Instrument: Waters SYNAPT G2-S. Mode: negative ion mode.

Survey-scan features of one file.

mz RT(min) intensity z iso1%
313.202 6.83 5.9e2 - -
453.248 6.83 5.6e2 - -
349.200 6.83 5.5e2 - -
355.212 6.83 5.1e2 - -
283.191 6.83 4.5e2 - -
508.222 6.83 4.3e2 - -
495.258 6.89 1.0e3 - -
253.053 6.89 9.6e2 - -
339.181 6.89 9.5e2 - -
499.255 6.89 3.6e2 - -
213.149 6.97 1.1e3 - -
401.217 6.97 6.8e2 - -
365.160 6.97 6.5e2 - -
363.144 6.97 6.4e2 - -
429.247 6.97 3.5e2 - -
281.621 7.03 1.1e3 - -
353.197 7.03 7.1e2 - -
323.186 7.03 6.7e2 - -
531.219 7.03 5.9e2 - -
475.291 7.03 3.9e2 - -
183.139 7.11 1.2e3 - -
415.234 7.11 7.7e2 - -
501.269 7.11 6.8e2 - -
469.208 7.11 5.7e2 - -
455.264 7.17 4.1e2 - -
149.908 7.17 3.2e2 - -
539.285 7.23 9.8e2 - -
369.228 7.23 8.4e2 - -
367.212 7.23 7.2e2 - -
609.359 7.23 5.5e2 - -
289.886 7.23 5.1e2 - -
307.153 7.23 4.2e2 - -
243.879 7.23 3.4e2 - -
246.575 7.23 3.1e2 - -
379.213 7.23 3.0e2 - -
143.936 7.23 2.6e2 - -
447.223 7.31 6.7e2 - -
371.243 7.31 6.6e2 - -
357.191 7.31 5.1e2 - -
469.281 7.31 5.0e2 - -
457.242 7.31 4.7e2 - -
391.177 7.31 3.7e2 - -
471.113 7.31 3.7e2 - -
457.282 7.31 3.4e2 - -
453.211 7.36 9.8e2 - -
381.192 7.36 6.7e2 - -
433.242 7.36 6.2e2 - -
441.248 7.36 5.8e2 - -
246.067 7.36 5.3e2 - -
501.307 7.36 4.7e2 - -
393.227 7.36 3.0e2 - -
351.219 7.36 3.0e2 - -
397.858 7.36 2.2e2 - -
469.243 7.44 1.2e3 - -
209.155 7.44 1.0e3 - -
505.339 7.44 4.5e2 - -
197.155 7.44 4.0e2 - -
345.192 7.44 3.8e2 - -
281.175 7.44 3.6e2 - -
225.060 7.50 1.1e3 - -
267.160 7.50 1.0e3 - -
479.264 7.50 9.9e2 1 38
459.257 7.50 7.5e2 - -
371.207 7.50 6.5e2 - -
611.377 7.50 5.8e2 - -
467.226 7.50 5.5e2 - -
531.282 7.50 5.3e2 - -
319.153 7.50 4.7e2 - -
261.850 7.50 4.1e2 - -
289.143 7.50 2.9e2 - -
195.913 7.58 9.7e2 - -
393.171 7.58 9.5e2 1 42
485.277 7.58 6.9e2 - -
279.157 7.58 6.3e2 - -
383.206 7.58 5.2e2 - -
242.943 7.58 3.0e2 - -
164.928 7.58 1.5e2 - -
463.193 7.64 1.2e3 - -
373.185 7.64 9.1e2 - -
381.225 7.64 7.9e2 - -
277.142 7.64 7.9e2 - -
211.169 7.64 5.6e2 - -
347.207 7.64 5.2e2 - -
317.879 7.64 4.0e2 - -
361.221 7.64 3.7e2 - -
584.232 7.64 3.1e2 - -
378.918 7.64 1.8e2 - -
299.184 7.69 1.1e3 - -
503.319 7.69 9.5e2 - -
341.196 7.69 9.2e2 - -
279.613 7.69 6.3e2 - -
473.274 7.69 5.5e2 - -
395.244 7.69 4.0e2 - -
425.253 7.69 3.8e2 - -
529.302 7.69 3.6e2 - -
483.295 7.69 3.0e2 - -
447.258 7.77 1.2e3 - -
315.253 7.77 1.1e3 - -
409.185 7.77 7.8e2 - -
425.217 7.77 6.0e2 - -
